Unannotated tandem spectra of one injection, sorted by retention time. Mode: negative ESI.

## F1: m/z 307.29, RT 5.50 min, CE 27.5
289.25 100
290.21 22
287.18 7
271.51 5
307.35 5
140.93 2
111.26 1

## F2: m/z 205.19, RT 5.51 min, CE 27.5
205.12 100
189.11 4
190.13 1

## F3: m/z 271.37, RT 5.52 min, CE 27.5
252.31 100
271.29 61
253.26 16
225.44 10
255.01 4
209.14 2
239.14 2

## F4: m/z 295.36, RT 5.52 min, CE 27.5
277.25 100
278.29 45
295.31 21
177.24 17
281.19 8
279.60 8
227.16 7
236.19 6
237.14 6
151.27 5
154.99 5
266.28 5
282.24 5
222.14 5
223.19 4
225.36 3
293.31 2
273.37 2

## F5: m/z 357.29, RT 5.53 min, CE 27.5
313.26 100
259.23 12
339.32 8
279.30 8
314.31 3
340.32 2
321.27 1

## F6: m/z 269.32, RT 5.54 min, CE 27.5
269.23 100
251.23 31
252.43 5
226.19 4
250.51 2
180.91 2
224.23 2
125.26 1
184.37 1
253.20 1
196.40 1
237.20 1

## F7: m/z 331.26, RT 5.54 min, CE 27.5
313.29 100
314.29 16
331.28 3

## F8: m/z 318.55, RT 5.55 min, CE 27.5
298.57 100
297.55 17
299.55 11
289.15 7
285.27 6
273.36 6
313.64 2
318.28 2
283.38 2
259.94 1

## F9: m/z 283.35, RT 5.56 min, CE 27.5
283.28 100
265.21 89
266.20 9
237.10 6
250.90 3
239.52 3
186.89 3
199.18 2
126.95 2
214.03 1
211.42 1
124.87 1
145.90 1
213.21 1

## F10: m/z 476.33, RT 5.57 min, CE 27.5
279.20 100
280.31 5
196.03 2
214.13 1

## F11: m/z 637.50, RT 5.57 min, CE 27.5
318.58 100
317.58 24
505.46 21
295.21 10
506.47 8
319.51 8
476.28 2
296.34 2
581.42 1
378.66 1

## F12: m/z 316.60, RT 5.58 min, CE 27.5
297.57 100
296.50 8

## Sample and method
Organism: Rattus norvegicus
MS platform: Thermo Q Exactive Orbitrap
Preparation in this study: Brain hemisphere flash frozen in liquid nitrogen; reversed phase ACE Excel 2 C18-PFP column (100 x 2.1 mm, 2 um); Thermo Q Exactive Orbitrap, positive and negative modes.
This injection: material: brain tissue; method: negative mode, reversed phase C18-PFP; chromatography: Reversed phase; ACE Excel 2 C18-PFP (100 x 2.1mm, 2um)
Dataset: Cocaine administration and withdrawal
